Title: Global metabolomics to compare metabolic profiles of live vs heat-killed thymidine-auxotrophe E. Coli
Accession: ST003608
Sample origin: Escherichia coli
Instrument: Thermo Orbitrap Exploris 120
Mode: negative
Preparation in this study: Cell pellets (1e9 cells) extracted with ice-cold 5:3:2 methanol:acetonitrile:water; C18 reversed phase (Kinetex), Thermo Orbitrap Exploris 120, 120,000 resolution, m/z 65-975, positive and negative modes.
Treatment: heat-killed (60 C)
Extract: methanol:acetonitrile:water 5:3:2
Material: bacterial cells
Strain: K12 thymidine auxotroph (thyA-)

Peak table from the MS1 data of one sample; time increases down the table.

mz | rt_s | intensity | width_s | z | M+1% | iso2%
285.244 | 148 | 1.6e5 | 4 | - | - | -
677.449 | 148 | 1.6e5 | 3 | - | - | -
286.969 | 148 | 1.6e5 | 1 | - | - | -
489.265 | 148 | 1.3e5 | 7 | - | - | -
642.576 | 148 | 1.1e5 | 2 | - | - | -
443.222 | 149 | 2.6e5 | 6 | - | - | -
573.323 | 149 | 1.2e5 | 4 | - | - | -
779.517 | 149 | 1.2e5 | 2 | - | - | -
466.294 | 149 | 2.6e5 | 5 | - | - | -
789.529 | 149 | 1.9e5 | 1 | - | - | -
171.832 | 149 | 1.7e5 | 10 | - | - | -
445.265 | 149 | 1.1e5 | 2 | - | - | -
838.554 | 149 | 9.0e4 | 2 | - | - | -
585.360 | 149 | 6.3e5 | 82 | - | - | -
91.317 | 149 | 3.3e5 | 4 | - | - | -
623.215 | 149 | 3.2e5 | 2 | - | - | -
408.269 | 149 | 2.4e5 | 3 | - | - | -
713.426 | 149 | 1.9e5 | 4 | - | - | -
718.530 | 149 | 1.8e5 | 2 | - | - | -
752.590 | 149 | 1.2e5 | 2 | - | - | -
592.336 | 149 | 1.1e5 | 2 | - | - | -
517.278 | 149 | 5.1e5 | 30 | - | - | -
728.595 | 149 | 5.0e5 | 12 | - | - | -
717.471 | 149 | 3.6e5 | 2 | 1 | 46 | -
662.476 | 149 | 2.1e5 | 4 | - | - | -
178.067 | 149 | 1.4e5 | 2 | - | - | -
261.985 | 149 | 1.4e5 | 4 | - | - | -
625.212 | 149 | 1.1e5 | 5 | - | - | -
82.293 | 149 | 1.1e5 | 6 | - | - | -
543.481 | 150 | 2.9e5 | 2 | - | - | -
550.269 | 150 | 1.8e5 | 4 | - | - | -
860.551 | 150 | 1.1e5 | 3 | - | - | -
766.657 | 150 | 9.8e4 | 7 | - | - | -
473.271 | 150 | 1.2e5 | 5 | - | - | -
756.552 | 150 | 1.0e5 | 2 | - | - | -
288.073 | 150 | 9.7e4 | 3 | - | - | -
497.093 | 150 | 4.9e5 | 1 | - | - | -
363.231 | 150 | 3.3e5 | 1 | - | - | -
499.090 | 150 | 2.4e5 | 1 | - | - | -
365.228 | 150 | 1.7e5 | 4 | - | - | -
89.024 | 150 | 1.7e5 | 2 | - | - | -
91.816 | 150 | 1.3e5 | 3 | - | - | -
116.934 | 150 | 9.7e4 | 3 | - | - | -
91.317 | 151 | 3.7e5 | 2 | - | - | -
509.386 | 151 | 3.3e5 | 4 | - | - | -
65.014 | 151 | 2.3e5 | 3 | - | - | -
536.406 | 151 | 1.8e5 | 10 | - | - | -
353.200 | 151 | 1.4e5 | 4 | - | - | -
419.133 | 151 | 1.4e5 | 6 | - | - | -
298.156 | 151 | 1.4e5 | 5 | - | - | -
405.305 | 151 | 1.3e5 | 3 | - | - | -
457.275 | 151 | 1.2e5 | 1 | - | - | -
657.460 | 151 | 1.2e5 | 2 | - | - | -
668.316 | 151 | 1.1e5 | 3 | - | - | -
763.513 | 151 | 3.4e5 | 2 | 1 | 48 | -
595.450 | 151 | 2.0e5 | 8 | - | - | -
187.098 | 151 | 1.5e5 | 9 | - | - | -
365.241 | 151 | 1.5e5 | 1 | - | - | -
728.524 | 151 | 1.5e5 | 5 | - | - | -
127.897 | 151 | 1.3e5 | 2 | - | - | -
160.911 | 151 | 1.2e5 | 2 | - | - | -
330.292 | 151 | 1.2e5 | 4 | - | - | -
460.258 | 151 | 1.1e5 | 3 | - | - | -
115.004 | 151 | 1.0e5 | 3 | - | - | -
75.617 | 151 | 8.6e4 | 2 | - | - | -
551.130 | 151 | 6.3e5 | 2 | 1 | 49 | 53
148.994 | 151 | 1.2e5 | 2 | - | - | -
313.165 | 151 | 9.9e4 | 2 | - | - | -
168.989 | 151 | 1.1e5 | 2 | - | - | -
575.175 | 152 | 1.8e5 | 2 | - | - | -
338.237 | 152 | 1.6e5 | 7 | - | - | -
430.310 | 152 | 1.2e5 | 1 | - | - | -
377.086 | 152 | 1.1e5 | 4 | - | - | -
84.009 | 152 | 4.3e5 | 18 | - | - | -
418.344 | 152 | 1.5e5 | 4 | - | - | -
91.816 | 152 | 1.2e5 | 2 | - | - | -
419.169 | 152 | 9.1e4 | 2 | - | - | -
72.607 | 152 | 7.7e4 | 4 | - | - | -
518.281 | 152 | 1.9e5 | 5 | - | - | -
149.995 | 152 | 1.0e5 | 4 | - | - | -
405.286 | 152 | 9.9e4 | 2 | - | - | -
499.250 | 152 | 2.7e5 | 19 | - | - | -
135.971 | 152 | 2.0e5 | 5 | - | - | -
127.341 | 152 | 1.7e5 | 6 | - | - | -
343.267 | 152 | 1.0e5 | 2 | - | - | -
162.866 | 152 | 8.9e4 | 2 | - | - | -
77.053 | 153 | 7.5e5 | 2 | - | - | -
155.002 | 153 | 4.5e5 | 16 | - | - | -
455.279 | 153 | 2.9e5 | 14 | - | - | -
134.897 | 153 | 2.5e5 | 6 | - | - | -
77.164 | 153 | 2.0e5 | 2 | - | - | -
650.305 | 153 | 1.6e5 | 6 | - | - | -
509.261 | 153 | 1.3e5 | 3 | - | - | -
422.151 | 153 | 1.1e5 | 8 | - | - | -
755.546 | 153 | 1.1e5 | 2 | - | - | -
88.004 | 153 | 9.5e4 | 5 | - | - | -
94.981 | 153 | 1.6e5 | 10 | - | - | -
173.046 | 153 | 1.3e5 | 4 | - | - | -
136.026 | 153 | 1.2e5 | 2 | - | - | -
566.247 | 153 | 1.2e5 | 2 | - | - | -
